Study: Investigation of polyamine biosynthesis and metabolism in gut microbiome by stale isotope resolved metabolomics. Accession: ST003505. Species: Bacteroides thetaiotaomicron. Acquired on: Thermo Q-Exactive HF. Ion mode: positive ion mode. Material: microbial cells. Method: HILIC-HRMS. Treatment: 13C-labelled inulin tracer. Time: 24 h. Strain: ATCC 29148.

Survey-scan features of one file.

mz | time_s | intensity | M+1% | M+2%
120.0873 | 300 | 2.7e5 | - | -
332.1697 | 301 | 1.6e6 | 21 | -
331.1648 | 301 | 1.6e6 | - | -
351.1659 | 301 | 1.6e6 | 19 | -
373.2806 | 301 | 2.8e5 | - | -
103.0546 | 302 | 2.5e6 | - | -
239.1137 | 302 | 1.8e6 | - | -
131.0492 | 302 | 1.3e6 | - | -
300.1664 | 302 | 5.2e5 | - | -
77.0395 | 302 | 3.7e5 | - | -
255.2191 | 302 | 3.7e5 | - | -
269.1131 | 302 | 3.1e5 | - | -
167.0831 | 302 | 1.4e6 | - | -
149.0597 | 302 | 1.0e6 | - | -
132.0958 | 302 | 5.8e5 | - | -
120.0757 | 302 | 3.4e5 | - | -
120.0858 | 303 | 3.4e5 | - | -
186.0873 | 303 | 2.5e6 | 8 | -
91.0548 | 304 | 4.4e5 | - | -
169.0607 | 304 | 7.2e5 | - | -
317.1816 | 304 | 4.5e5 | - | -
304.8766 | 304 | 3.8e5 | - | -
251.1137 | 304 | 3.3e5 | - | -
139.0501 | 305 | 2.0e6 | - | -
166.0993 | 306 | 7.5e5 | - | -
91.0549 | 306 | 3.3e5 | - | -
121.0843 | 306 | 3.0e6 | - | -
295.1287 | 306 | 9.3e5 | 18 | -
245.1130 | 306 | 7.7e5 | - | -
60.0451 | 306 | 5.1e5 | - | -
228.1957 | 306 | 2.9e5 | - | -
77.0395 | 306 | 2.9e5 | - | -
276.1188 | 306 | 2.5e5 | - | -
372.1874 | 307 | 2.5e6 | 21 | -
278.1345 | 307 | 6.7e5 | - | -
340.1501 | 307 | 4.4e5 | - | -
542.2564 | 307 | 3.4e5 | - | -
104.0579 | 307 | 3.1e5 | - | -
132.0958 | 308 | 6.7e5 | - | -
545.2735 | 308 | 3.6e5 | - | -
537.1656 | 308 | 2.6e5 | - | -
585.3349 | 309 | 4.2e5 | - | -
186.0762 | 309 | 2.7e5 | - | -
200.0917 | 309 | 2.6e5 | - | -
526.2617 | 309 | 9.3e5 | - | -
126.0663 | 309 | 6.2e5 | - | -
59.0611 | 309 | 3.7e5 | - | -
362.1918 | 309 | 3.3e5 | - | -
166.1014 | 309 | 2.9e5 | - | -
160.0967 | 310 | 4.6e5 | - | -
320.0890 | 310 | 3.1e5 | - | -
259.1288 | 311 | 2.8e5 | - | -
250.1045 | 312 | 1.1e6 | - | -
323.1454 | 312 | 9.1e5 | 14 | -
257.1242 | 312 | 8.5e5 | - | -
327.1659 | 312 | 8.1e5 | - | -
132.0149 | 312 | 5.7e5 | - | -
221.0919 | 312 | 5.0e5 | - | -
130.1591 | 312 | 4.0e5 | - | -
136.9542 | 312 | 3.8e5 | - | -
395.1670 | 312 | 3.5e5 | - | -
527.2649 | 312 | 2.9e5 | - | -
348.1762 | 312 | 1.0e6 | - | -
544.7717 | 312 | 6.0e5 | - | -
165.9660 | 312 | 5.7e5 | - | -
159.0277 | 312 | 5.6e5 | - | -
166.2095 | 312 | 5.6e5 | - | -
132.0166 | 312 | 4.2e5 | - | -
263.1059 | 312 | 3.3e5 | - | -
97.0764 | 312 | 2.8e5 | - | -
269.1369 | 312 | 2.6e5 | - | -
137.1365 | 313 | 3.2e5 | - | -
182.1036 | 313 | 2.8e5 | - | -
303.1281 | 314 | 2.3e6 | 9 | -
273.0840 | 314 | 1.7e6 | - | -
137.0519 | 314 | 7.6e5 | - | -
295.0661 | 314 | 4.1e5 | - | -
475.3839 | 314 | 2.7e5 | - | -
74.0606 | 315 | 3.1e6 | - | -
142.0626 | 315 | 3.4e5 | - | -
138.0428 | 315 | 1.3e6 | - | -
254.1246 | 315 | 6.1e5 | - | -
289.1504 | 316 | 1.3e6 | - | -
184.0715 | 316 | 9.9e5 | - | -
132.0960 | 316 | 9.1e5 | - | -
283.1147 | 316 | 7.0e5 | - | -
194.0482 | 316 | 2.7e5 | - | -
243.0974 | 317 | 5.4e5 | - | -
263.6345 | 317 | 2.8e5 | - | -
398.2030 | 317 | 2.6e5 | - | -
474.3799 | 317 | 8.8e5 | - | -
155.0103 | 317 | 6.3e5 | - | -
150.1124 | 317 | 5.8e5 | - | -
570.2878 | 317 | 4.3e5 | - | -
132.0919 | 317 | 3.5e5 | - | -
137.1372 | 317 | 3.1e5 | - | -
137.0537 | 317 | 2.9e5 | - | -
419.2132 | 317 | 2.7e5 | - | -
302.1960 | 318 | 4.5e5 | - | -
304.8696 | 318 | 5.5e5 | - | -
130.0863 | 318 | 5.0e5 | - | -
157.0608 | 319 | 1.1e6 | - | -
331.1259 | 319 | 2.9e5 | - | -
177.0948 | 319 | 1.1e6 | - | -
380.1674 | 319 | 1.1e6 | - | -
210.0985 | 319 | 7.8e5 | - | -
486.2304 | 319 | 6.4e5 | - | -
446.2243 | 319 | 3.4e5 | - | -
219.0433 | 319 | 2.9e5 | - | -
207.1784 | 319 | 2.9e5 | - | -
313.1251 | 320 | 4.2e5 | - | -
487.2511 | 321 | 4.5e5 | - | -
175.0713 | 321 | 2.4e6 | 8 | -
281.1130 | 321 | 1.1e6 | - | -
262.1284 | 321 | 6.9e5 | 20 | -
158.0447 | 321 | 6.3e5 | - | -
568.2721 | 321 | 5.3e5 | 39 | -
213.1062 | 321 | 3.4e5 | - | -
381.1878 | 321 | 3.2e5 | - | -
118.0500 | 321 | 2.9e5 | - | -
480.2084 | 322 | 2.9e5 | - | -
148.0967 | 323 | 3.2e6 | 9 | -
132.1064 | 323 | 8.6e5 | - | -
206.1750 | 323 | 2.2e6 | - | -
132.0958 | 323 | 1.4e6 | - | -
115.0868 | 323 | 7.6e5 | - | -
411.3942 | 323 | 7.2e5 | - | -
409.1713 | 323 | 4.6e5 | - | -
248.1319 | 323 | 4.5e5 | - | -
266.1110 | 323 | 2.6e5 | - | -
227.1389 | 324 | 4.8e5 | - | -
371.1557 | 324 | 2.7e5 | - | -
428.2137 | 324 | 2.8e5 | - | -
132.1881 | 326 | 9.0e5 | - | -
306.1657 | 326 | 5.9e5 | - | -
244.0929 | 326 | 5.5e5 | - | -
400.7184 | 326 | 4.9e5 | 69 | -
298.1509 | 326 | 3.1e5 | - | -
304.8747 | 326 | 2.7e5 | - | -
282.1167 | 326 | 2.7e5 | - | -
302.1541 | 327 | 1.5e6 | 16 | -
231.0975 | 327 | 4.5e5 | - | -
74.0607 | 327 | 3.3e6 | - | -
511.2508 | 327 | 1.2e6 | 30 | -
128.0706 | 327 | 3.1e5 | - | -
247.1287 | 328 | 3.0e6 | - | -
213.0869 | 328 | 3.3e5 | - | -
132.0163 | 328 | 9.5e5 | - | -
242.1134 | 329 | 4.5e5 | - | -
182.0924 | 329 | 3.1e5 | - | -
338.1344 | 329 | 2.8e5 | - | -
239.1024 | 330 | 9.4e5 | - | -
178.0532 | 330 | 9.0e5 | - | -
334.1606 | 330 | 6.1e5 | - | -
248.0586 | 330 | 3.2e5 | - | -
402.1979 | 330 | 7.0e5 | - | -
467.4204 | 330 | 3.9e5 | - | -
259.6270 | 330 | 3.7e5 | - | -
277.1392 | 331 | 8.4e5 | - | -
361.2078 | 331 | 4.2e5 | - | -
132.0850 | 331 | 3.2e5 | - | -
323.1324 | 331 | 3.0e5 | - | -
367.1498 | 331 | 1.4e6 | 19 | -
458.3084 | 331 | 8.3e5 | - | -
331.1608 | 331 | 8.0e5 | - | -
132.1877 | 332 | 2.2e6 | - | -
132.0144 | 332 | 2.1e6 | - | -
375.1871 | 332 | 1.5e6 | 15 | -
344.1814 | 332 | 1.2e6 | 16 | -
270.1447 | 332 | 7.1e5 | - | -
357.1763 | 332 | 6.1e5 | - | -
251.1250 | 332 | 6.0e5 | - | -
370.2334 | 332 | 3.6e5 | - | -
248.2111 | 332 | 3.5e5 | - | -
86.0512 | 332 | 3.1e5 | - | -
86.1423 | 332 | 2.7e5 | - | -
132.0958 | 333 | 3.1e6 | - | -
286.1047 | 333 | 7.5e5 | - | -
405.1976 | 333 | 6.3e5 | - | -
387.2711 | 333 | 3.8e5 | - | -
198.0583 | 333 | 3.7e5 | - | -
352.1500 | 333 | 3.4e5 | - | -
314.1709 | 333 | 2.7e5 | - | -
429.2090 | 333 | 2.6e5 | - | -
225.0869 | 333 | 2.7e5 | - | -
502.2500 | 333 | 2.6e5 | - | -
317.1817 | 334 | 6.5e5 | - | -
452.4206 | 334 | 3.9e5 | - | -
316.2117 | 334 | 3.5e5 | - | -
115.0917 | 334 | 2.9e5 | - | -
131.9963 | 334 | 1.3e6 | - | -
146.0812 | 334 | 3.4e5 | - | -
132.2061 | 335 | 1.3e6 | - | -
229.1658 | 335 | 5.5e5 | - | -
135.1096 | 335 | 2.6e5 | - | -
148.0796 | 335 | 1.3e6 | 14 | -
355.1721 | 335 | 1.1e6 | - | -
70.0658 | 335 | 5.4e5 | - | -
228.1108 | 335 | 3.7e5 | - | -
87.0939 | 335 | 3.5e5 | - | -
